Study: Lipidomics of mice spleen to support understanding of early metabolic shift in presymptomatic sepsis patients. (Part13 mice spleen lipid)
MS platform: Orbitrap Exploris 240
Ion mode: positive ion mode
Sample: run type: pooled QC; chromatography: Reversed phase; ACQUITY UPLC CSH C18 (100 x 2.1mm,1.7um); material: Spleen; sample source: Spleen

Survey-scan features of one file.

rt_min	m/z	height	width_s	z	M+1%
10.31	728.230	4.2e6	9	1	68
10.31	1086.250	1.9e6	9	1	98
10.33	1066.134	5.9e5	10	1	83
10.33	1065.133	5.5e5	12	-	-
10.36	863.635	4.8e5	10	-	-
10.37	762.236	1.1e6	10	-	-
10.37	1148.306	6.6e5	8	-	-
10.39	803.286	2.4e6	7	1	75
10.40	856.150	3.4e6	10	-	-
10.40	857.147	3.1e6	11	1	55
10.40	878.265	3.0e6	9	1	62
10.40	760.238	1.8e6	12	-	-
10.40	970.297	6.4e5	5	-	-
10.42	802.285	3.6e6	6	-	-
10.42	860.236	3.4e6	12	-	-
10.42	954.280	1.5e6	5	1	63
10.42	1134.198	1.4e6	6	1	41
10.42	1132.201	8.6e5	7	-	-
10.43	1104.171	5.0e6	9	1	103
10.43	855.149	4.9e6	7	-	-
10.43	1161.232	4.4e6	8	1	100
10.43	876.266	4.2e6	8	1	74
10.43	1160.232	3.4e6	10	-	-
10.43	983.316	3.0e6	5	1	69
10.43	982.313	2.5e6	8	-	-
10.43	744.261	2.5e6	12	1	69
10.43	803.161	7.5e5	5	-	-
10.44	841.172	1.6e6	6	-	-
10.45	926.253	3.8e6	7	-	-
10.45	928.249	3.0e6	7	1	53
10.46	891.212	1.4e6	5	-	-
10.47	300.062	1.6e6	12	-	-
10.47	801.162	1.6e6	6	-	-
10.48	1025.301	5.2e6	13	-	-
10.48	718.574	4.0e6	13	1	58
10.48	1024.304	2.4e6	6	-	-
10.48	861.237	2.4e6	5	-	-
10.48	839.173	1.4e6	10	-	-
10.50	308.026	3.7e6	8	-	-
10.50	1013.305	2.7e6	5	-	-
10.50	983.265	1.7e6	13	-	-
10.50	1050.302	1.7e6	12	-	-
10.50	503.108	1.7e6	11	-	-
10.50	1015.304	1.6e6	8	-	-
10.50	841.217	1.6e6	9	-	-
10.50	415.037	1.5e6	12	-	-
10.51	1007.286	4.1e6	10	-	-
10.51	1023.215	3.8e6	14	1	54
10.51	445.120	2.5e6	7	-	-
10.51	227.450	1.6e6	12	-	-
10.51	249.818	1.5e6	13	-	-
10.51	430.089	1.4e6	12	-	-
10.51	283.030	1.1e6	6	-	-
10.52	1000.396	5.7e6	14	1	61
10.52	285.010	4.2e6	10	-	-
10.52	1012.305	2.3e6	12	-	-
10.52	1001.463	2.3e6	12	-	-
10.52	266.999	2.0e6	10	-	-
10.52	791.538	1.8e6	9	-	-
10.52	223.064	1.6e6	12	-	-
10.53	203.086	5.9e6	12	-	-
10.53	1014.305	2.0e6	14	-	-
10.53	270.975	1.4e6	5	-	-
10.53	269.978	1.2e6	3	-	-
10.53	702.214	1.1e6	62	-	-
10.54	268.978	5.9e6	11	-	-
10.54	371.101	3.9e6	10	1	36
10.54	225.043	3.5e6	8	-	-
10.54	357.067	2.6e6	9	-	-
10.54	249.826	2.4e6	11	-	-
10.54	344.976	1.8e6	12	-	-
10.54	250.325	1.6e6	12	-	-
10.54	249.568	1.6e6	10	-	-
10.54	341.018	1.5e6	10	-	-
10.54	250.318	1.3e6	8	-	-
10.55	790.536	4.0e6	8	-	-
10.55	429.089	4.0e6	8	-	-
10.55	249.577	2.6e6	12	-	-
10.55	281.051	2.0e6	10	-	-
10.55	227.022	1.7e6	10	-	-
10.56	998.503	2.3e6	9	-	-
10.56	361.026	1.7e6	12	-	-
10.57	749.588	2.2e6	11	-	-
10.57	250.076	1.9e6	12	-	-
10.57	778.589	1.4e6	8	-	-
10.57	841.642	1.1e6	5	-	-
10.58	1342.928	4.5e6	6	1	100
10.58	1060.349	3.1e6	14	-	-
10.58	1045.333	2.0e6	12	-	-
10.58	760.586	1.2e6	6	-	-
10.58	745.623	1.1e6	4	-	-
10.59	1039.315	4.3e6	14	-	-
10.59	724.534	2.1e6	8	-	-
10.60	1103.266	1.4e6	7	-	-
10.61	750.558	5.6e6	10	1	62
10.61	1033.316	1.0e6	6	-	-
10.62	1398.990	6.1e6	8	1	92
10.62	706.496	3.6e6	6	1	61
10.62	1024.304	2.2e6	5	-	-
10.62	1370.957	1.3e6	5	1	88
